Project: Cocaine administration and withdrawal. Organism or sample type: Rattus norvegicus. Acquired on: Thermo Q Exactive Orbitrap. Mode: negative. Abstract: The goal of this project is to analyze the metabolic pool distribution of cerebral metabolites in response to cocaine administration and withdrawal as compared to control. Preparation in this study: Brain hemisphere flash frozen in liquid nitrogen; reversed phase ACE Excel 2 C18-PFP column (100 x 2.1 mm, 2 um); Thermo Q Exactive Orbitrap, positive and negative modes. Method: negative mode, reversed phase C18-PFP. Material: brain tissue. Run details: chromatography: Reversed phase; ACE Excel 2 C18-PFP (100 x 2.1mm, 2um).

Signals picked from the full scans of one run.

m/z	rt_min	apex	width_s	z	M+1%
667.6	6.01	1.4e4	4	-	-
351.4	6.01	1.4e4	12	-	-
674.9	6.01	1.2e4	7	-	-
693.6	6.01	8.7e3	4	-	-
507.6	6.01	8.0e3	10	-	-
684.3	6.01	7.6e3	2	-	-
840.6	6.01	7.3e3	6	-	-
310.5	6.01	5.8e3	4	-	-
407.8	6.01	5.6e3	3	-	-
772.6	6.01	5.3e3	3	-	-
869.8	6.02	3.7e4	3	-	-
690.3	6.02	2.1e4	22	-	-
784.8	6.02	2.1e4	2	-	-
904.8	6.02	1.1e4	3	-	-
451.5	6.02	8.4e3	6	-	-
308.4	6.02	7.8e3	13	-	-
610.8	6.03	3.5e4	5	-	-
398.9	6.03	3.0e4	9	-	-
906.0	6.03	2.2e4	3	-	-
480.6	6.03	1.7e4	7	-	-
604.7	6.03	1.0e4	6	-	-
963.8	6.03	6.5e3	5	-	-
955.7	6.03	1.7e4	3	-	-
938.0	6.03	1.2e4	6	1	44
978.9	6.03	1.2e4	2	-	-
328.6	6.03	1.1e4	3	-	-
853.7	6.03	9.0e3	6	-	-
795.0	6.03	8.8e3	9	-	-
922.1	6.03	8.8e3	8	-	-
596.4	6.03	8.6e3	2	-	-
927.7	6.03	7.6e3	2	-	-
961.9	6.03	6.5e3	4	-	-
520.5	6.03	6.0e3	5	-	-
249.2	6.03	5.4e3	15	-	-
895.2	6.04	3.3e4	7	-	-
851.3	6.04	3.1e4	7	1	48
844.7	6.04	2.9e4	4	-	-
325.4	6.04	2.5e4	3	-	-
307.4	6.04	2.3e4	20	-	-
882.3	6.04	2.2e4	15	-	-
688.2	6.04	1.6e4	4	-	-
703.6	6.04	1.1e4	6	-	-
769.1	6.04	1.0e4	2	-	-
183.1	6.04	1.0e4	9	-	-
607.8	6.04	1.0e4	4	-	-
838.3	6.04	9.7e3	7	-	-
201.1	6.04	9.6e3	4	-	-
295.3	6.04	9.1e3	5	-	-
654.5	6.04	9.0e3	7	-	-
677.5	6.04	8.1e3	5	-	-
613.2	6.04	8.0e3	11	-	-
695.0	6.04	7.9e3	5	-	-
937.6	6.04	7.6e3	2	1	69
730.7	6.04	7.3e3	3	-	-
335.4	6.04	7.2e3	5	-	-
482.5	6.04	7.0e3	2	-	-
698.7	6.04	6.9e3	4	-	-
315.1	6.04	6.3e3	3	-	-
623.4	6.04	6.0e3	3	-	-
549.5	6.04	5.3e3	3	-	-
619.7	6.05	3.1e4	18	-	-
635.8	6.05	2.6e4	6	-	-
807.7	6.05	2.5e4	5	-	-
826.6	6.05	2.1e4	8	1	71
718.6	6.05	2.0e4	11	-	-
689.2	6.05	1.7e4	5	-	-
687.7	6.05	1.2e4	7	-	-
327.4	6.05	1.2e4	4	-	-
959.8	6.05	1.2e4	13	1	58
343.4	6.05	1.1e4	10	-	-
986.0	6.05	1.1e4	5	-	-
699.6	6.05	1.0e4	3	-	-
326.5	6.05	9.5e3	4	-	-
943.8	6.05	9.3e3	5	-	-
479.6	6.05	9.1e3	11	-	-
843.6	6.05	8.3e3	4	-	-
714.2	6.05	7.9e3	2	-	-
624.8	6.05	6.8e3	4	-	-
605.7	6.05	6.5e3	10	-	-
743.6	6.05	6.1e3	4	-	-
741.2	6.05	5.9e3	3	-	-
880.6	6.05	5.9e3	5	-	-
801.9	6.05	5.8e3	10	-	-
524.6	6.05	5.4e3	5	-	-
931.1	6.06	3.4e4	6	-	-
773.6	6.06	1.6e4	6	-	-
352.3	6.06	1.0e4	5	-	-
683.0	6.06	9.0e3	4	1	54
786.2	6.06	8.8e3	1	-	-
434.7	6.06	7.4e3	2	-	-
681.6	6.06	7.0e3	5	-	-
443.5	6.06	6.7e3	12	-	-
879.5	6.06	6.4e3	4	-	-
361.4	6.06	6.3e3	8	-	-
261.3	6.06	5.9e3	6	-	-
642.7	6.06	5.8e3	5	-	-
919.5	6.06	5.8e3	4	-	-
656.9	6.06	5.8e3	3	-	-
329.3	6.06	3.6e4	3	-	-
661.8	6.06	2.7e4	5	-	-
